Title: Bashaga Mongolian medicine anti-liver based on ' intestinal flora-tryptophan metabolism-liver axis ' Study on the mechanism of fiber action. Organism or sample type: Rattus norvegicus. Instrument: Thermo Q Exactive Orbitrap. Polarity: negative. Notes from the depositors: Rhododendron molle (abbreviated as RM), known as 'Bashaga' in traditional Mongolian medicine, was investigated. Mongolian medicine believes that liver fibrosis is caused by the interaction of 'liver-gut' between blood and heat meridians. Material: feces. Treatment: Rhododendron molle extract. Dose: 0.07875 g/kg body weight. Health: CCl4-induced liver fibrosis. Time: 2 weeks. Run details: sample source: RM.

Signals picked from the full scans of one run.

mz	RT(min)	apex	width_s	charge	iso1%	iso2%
214.879	7.41	1.5e6	39	1	4	-
143.864	7.41	1.1e6	41	-	-	-
174.955	7.41	9.3e5	69	-	-	-
168.886	7.41	7.1e5	41	-	-	-
116.927	7.45	2.4e6	11	-	-	-
457.333	7.45	1.0e6	15	1	48	-
122.893	7.45	8.5e5	45	-	-	-
241.899	7.45	8.5e5	39	-	-	-
455.317	7.49	4.6e7	9	1	32	-
847.608	7.49	1.4e6	9	1	54	-
504.369	7.49	1.4e6	9	1	39	-
473.327	7.49	1.1e6	11	1	27	-
616.158	7.49	6.9e5	9	-	-	-
608.207	7.49	6.7e5	9	1	30	-
501.322	7.49	6.4e5	9	1	27	-
618.154	7.49	6.4e5	9	-	-	-
601.247	7.49	6.0e5	9	1	38	-
535.273	7.52	1.7e6	13	1	31	-
489.322	7.52	6.5e5	9	1	35	-
538.354	7.56	1.9e6	9	1	40	-
197.807	7.56	1.5e6	82	-	-	-
195.810	7.56	1.2e6	82	-	-	-
433.332	7.63	1.2e6	13	1	29	6
115.919	7.63	8.5e5	15	-	-	-
521.294	7.63	7.7e5	13	1	37	-
349.238	7.67	3.9e6	9	1	21	-
461.327	7.67	1.0e6	13	1	31	-
311.223	7.70	6.9e6	11	1	19	2
452.278	7.70	5.5e6	9	1	23	4
477.358	7.70	6.1e5	11	1	27	-
481.353	7.74	7.6e5	11	1	27	-
199.804	7.78	6.9e5	80	-	-	-
271.228	7.81	3.0e7	9	1	18	1
371.153	7.81	1.6e6	11	1	19	9
339.215	7.81	1.1e6	9	1	18	-
396.092	7.81	9.9e5	11	1	15	63
363.221	7.81	7.3e5	26	-	-	-
540.331	7.85	6.4e6	11	1	28	5
309.207	7.92	4.4e6	9	1	18	-
449.327	7.99	3.7e6	11	1	30	5
295.228	7.99	1.2e6	11	1	18	-
481.353	8.03	1.1e6	11	1	28	-
483.312	8.07	1.2e6	9	1	31	-
455.317	8.10	1.3e7	9	1	31	-
373.205	8.10	2.0e6	22	1	21	3
537.289	8.10	1.6e6	13	1	30	-
478.294	8.10	1.4e6	9	1	27	-
523.304	8.10	9.1e5	7	1	36	-
436.283	8.14	2.1e6	11	1	22	-
457.333	8.21	3.4e6	9	1	31	-
363.254	8.25	3.8e6	9	1	24	-
566.346	8.28	1.5e6	9	1	26	7
132.867	8.28	1.1e6	22	-	-	-
146.938	8.28	9.1e5	108	-	-	-
190.928	8.28	7.3e5	113	-	-	-
233.154	8.32	1.8e6	9	1	13	-
243.899	8.32	1.1e6	61	-	-	-
602.179	8.32	8.0e5	9	1	34	77
313.238	8.46	2.1e6	9	1	18	-
365.231	8.46	2.1e6	11	1	22	-
422.108	8.46	1.4e6	22	1	22	59
453.301	8.46	9.6e5	9	1	32	-
380.166	8.46	8.2e5	13	1	26	-
297.243	8.50	5.2e7	11	1	19	2
397.168	8.50	1.8e6	13	1	22	11
328.249	8.50	1.2e6	9	1	14	-
485.327	8.50	8.1e5	11	1	36	-
462.299	8.53	6.3e5	11	1	25	-
407.317	8.61	3.8e6	9	1	27	4
537.328	8.64	1.1e6	9	-	-	-
365.237	8.75	1.2e6	13	1	19	5
377.270	8.86	1.1e7	9	1	26	3
457.332	8.86	2.0e6	9	1	30	-
407.317	8.86	2.0e6	9	1	28	-
399.253	8.90	8.6e5	11	1	25	-
136.891	8.90	8.5e5	46	-	-	-
375.254	8.90	6.7e5	9	1	23	-
537.327	8.93	2.1e6	11	1	26	7
361.275	8.93	6.2e5	11	1	26	-
432.279	8.97	2.3e6	9	1	23	-
299.096	8.97	8.0e5	9	-	-	-
339.254	8.97	6.9e5	9	-	-	-
328.098	8.97	6.8e5	7	-	-	-
279.233	8.97	6.8e5	11	1	18	-
257.212	9.00	9.4e5	9	1	17	-
563.343	9.04	1.2e6	9	1	30	-
424.124	9.08	1.3e6	9	1	23	-
342.265	9.08	9.0e5	11	1	20	-
265.148	9.11	2.7e6	21	1	11	4
475.216	9.15	2.9e6	6	1	34	-
136.890	9.15	2.5e6	11	-	-	-
560.193	9.15	1.1e6	6	1	34	-
375.290	9.15	8.1e5	9	1	26	-
135.894	9.15	8.1e5	17	-	-	-
421.296	9.15	7.9e5	9	-	-	-
100.932	9.15	7.4e5	22	-	-	-
441.301	9.18	1.5e6	9	-	-	-
269.212	9.22	5.7e6	9	1	17	-
480.310	9.26	1.9e6	11	1	22	-
299.259	9.29	1.2e8	9	1	21	2
399.184	9.29	2.0e7	11	1	28	4
367.246	9.29	3.9e6	11	1	24	3
418.158	9.29	2.5e6	9	1	31	35
382.182	9.29	2.1e6	9	1	26	-
484.162	9.29	1.6e6	11	1	30	6
446.327	9.29	1.2e6	9	1	31	-
563.343	9.29	1.1e6	9	1	33	-
424.124	9.29	1.1e6	11	1	21	54
460.101	9.29	1.1e6	9	1	28	90
397.189	9.29	1.0e6	11	-	-	-
403.285	9.29	9.2e5	13	1	30	-
435.234	9.29	8.3e5	11	1	30	-
415.179	9.29	8.0e5	9	-	-	-
116.920	9.29	6.9e5	32	-	-	-
471.348	9.33	5.0e6	9	1	29	-
412.343	9.33	1.3e6	13	-	-	-
433.296	9.33	1.0e6	8	1	27	-
353.212	9.36	2.0e6	6	1	25	-
543.278	9.40	6.0e5	6	1	39	-
391.285	9.43	7.6e6	9	1	26	4
136.890	9.43	2.6e6	19	-	-	-
363.290	9.47	2.7e6	9	1	26	3
116.920	9.54	8.1e5	9	-	-	-
397.169	9.61	2.7e6	8	1	26	-
297.243	9.61	9.3e5	11	1	19	-
375.290	9.61	7.4e5	8	1	34	-
469.332	9.65	2.1e6	9	1	32	-
568.362	9.65	2.0e6	11	1	31	6
295.228	9.65	9.1e5	9	1	23	-
433.332	9.68	1.3e6	34	1	30	-
445.332	9.68	9.3e5	9	1	34	-
477.343	9.72	2.7e6	11	1	28	-
116.920	9.72	8.3e5	11	-	-	-
271.228	9.75	1.2e7	9	1	18	1
265.148	9.75	6.8e6	19	1	13	5
136.890	9.75	1.6e6	21	-	-	-
339.215	9.75	1.0e6	9	1	19	-
371.153	9.75	7.6e5	9	-	-	-
455.317	9.75	6.8e5	9	1	30	-
464.314	9.79	8.4e5	9	1	19	-
435.348	9.90	2.7e6	11	1	30	5
389.306	9.93	9.6e5	23	1	27	-
403.285	9.97	8.1e5	8	1	25	-
405.301	10.00	1.0e7	8	1	27	4
312.254	10.00	1.0e6	8	1	19	-
505.226	10.00	6.9e5	8	1	40	-
377.306	10.07	1.4e6	8	1	30	-
377.143	10.18	2.6e6	9	1	24	-
439.285	10.22	2.0e6	9	1	29	-
469.332	10.22	6.6e5	9	-	-	-
271.228	10.25	8.5e6	9	1	17	1
285.243	10.29	8.5e6	9	1	18	2
385.169	10.29	7.7e5	9	1	26	-
353.231	10.29	6.9e5	9	1	17	-
100.932	10.32	2.7e6	11	-	-	-
623.416	10.32	7.8e5	9	1	41	-
465.304	10.36	1.0e6	223	-	-	-
113.925	10.36	8.4e5	38	-	-	-
326.270	10.36	6.1e5	6	1	24	-
327.127	10.39	6.0e6	9	1	17	-
441.301	10.39	5.8e6	9	1	30	6
541.226	10.39	1.1e6	9	1	39	-
338.270	10.43	6.0e5	17	1	18	-
136.891	10.46	1.9e6	38	-	-	-
434.273	10.46	1.1e6	9	1	24	-
216.853	10.50	8.4e5	45	-	-	-
427.158	10.54	2.3e6	8	1	34	7
117.927	10.54	2.2e6	51	-	-	-
297.243	10.54	8.6e5	11	1	27	-
391.322	10.64	9.4e6	9	1	28	4
491.247	10.64	1.6e6	9	1	30	-
437.327	10.64	7.1e5	9	1	25	-
353.142	10.68	2.7e6	17	1	25	-
132.922	10.68	9.9e5	38	-	-	-
354.301	10.68	9.5e5	9	1	21	-
201.905	10.68	7.0e5	58	-	-	-
339.233	10.71	5.7e7	6	1	25	3
136.890	10.75	2.0e6	11	-	-	-
403.158	10.78	4.4e6	11	1	27	-
392.317	10.82	1.0e6	9	1	26	-
341.142	10.86	9.9e6	9	1	21	2
426.120	10.86	6.3e5	9	-	-	-
481.299	10.86	6.1e5	19	1	29	-
128.009	10.89	1.9e6	73	1	4	-
429.173	10.93	2.1e6	9	1	35	-
379.158	10.96	3.6e7	9	1	27	3
116.927	10.96	2.9e7	66	1	0	2
116.920	10.96	4.4e6	47	-	-	-
136.890	10.96	4.0e6	13	-	-	-
117.927	10.96	3.3e6	43	1	6	-
377.164	10.96	1.9e6	9	1	18	-
464.135	10.96	1.6e6	9	-	-	-
114.933	10.96	1.3e6	66	-	-	-
517.262	10.96	1.0e6	9	1	52	-
112.984	10.96	1.0e6	41	-	-	-
113.925	11.00	1.6e6	56	-	-	-
132.922	11.00	1.5e6	17	-	-	-
341.142	11.04	5.3e6	9	1	22	-
431.316	11.04	1.9e6	9	-	-	-
135.894	11.04	1.6e6	26	-	-	-
